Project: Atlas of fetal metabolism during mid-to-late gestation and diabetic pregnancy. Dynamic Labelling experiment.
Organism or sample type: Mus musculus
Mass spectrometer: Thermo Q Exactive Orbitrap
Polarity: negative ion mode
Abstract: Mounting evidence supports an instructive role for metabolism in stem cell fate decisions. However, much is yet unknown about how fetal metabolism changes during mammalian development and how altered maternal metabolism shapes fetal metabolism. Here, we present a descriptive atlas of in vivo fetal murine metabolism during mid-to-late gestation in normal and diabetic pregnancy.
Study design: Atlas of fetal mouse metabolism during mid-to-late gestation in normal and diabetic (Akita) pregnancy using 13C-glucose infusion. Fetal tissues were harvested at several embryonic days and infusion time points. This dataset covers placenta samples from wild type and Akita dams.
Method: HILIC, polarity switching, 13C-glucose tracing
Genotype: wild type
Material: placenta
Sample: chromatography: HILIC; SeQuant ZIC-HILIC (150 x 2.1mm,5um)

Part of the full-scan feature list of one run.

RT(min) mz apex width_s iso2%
0.32 167.0524 2.9e4 17 -
0.32 231.0201 6.6e3 27 -
0.38 185.9633 7.5e3 40 -
0.43 595.9629 8.3e3 76 -
0.48 297.0461 6.2e3 46 -
0.54 145.0856 8.3e3 16 -
0.54 361.1848 7.6e3 53 -
0.54 156.9506 6.6e3 26 -
0.59 393.0314 8.1e3 30 -
0.65 167.0525 3.2e4 20 -
0.65 141.0015 9.2e3 66 -
0.65 330.1703 7.0e3 23 -
0.65 212.0920 6.9e3 33 -
0.70 166.0472 2.7e4 72 -
0.70 411.0883 9.5e3 66 -
0.70 275.0915 8.3e3 73 -
0.70 492.9899 8.1e3 56 -
0.70 78.9655 6.5e3 30 -
0.76 156.9428 8.8e3 53 -
0.76 105.9345 8.0e3 26 -
0.76 208.0416 7.6e3 36 -
0.76 573.9810 6.8e3 20 -
0.81 235.1806 7.9e3 40 -
0.81 241.1437 7.8e3 36 -
0.81 300.9097 7.4e3 37 -
0.87 282.8991 9.0e3 23 -
0.87 398.8715 9.0e3 69 -
0.92 167.0525 3.1e4 30 -
0.92 125.8988 1.3e4 36 -
0.92 100.0026 8.1e3 37 -
0.98 234.8712 7.9e3 59 -
0.98 109.9326 7.3e3 49 -
0.98 311.1130 7.0e3 33 -
1.03 131.0349 1.0e4 30 -
1.03 135.0801 7.8e3 33 -
1.09 95.9843 6.8e3 40 -
1.15 125.8987 1.7e4 23 -
1.15 211.1328 8.8e3 33 -
1.20 223.1330 8.5e3 40 -
1.20 180.9249 8.2e3 20 -
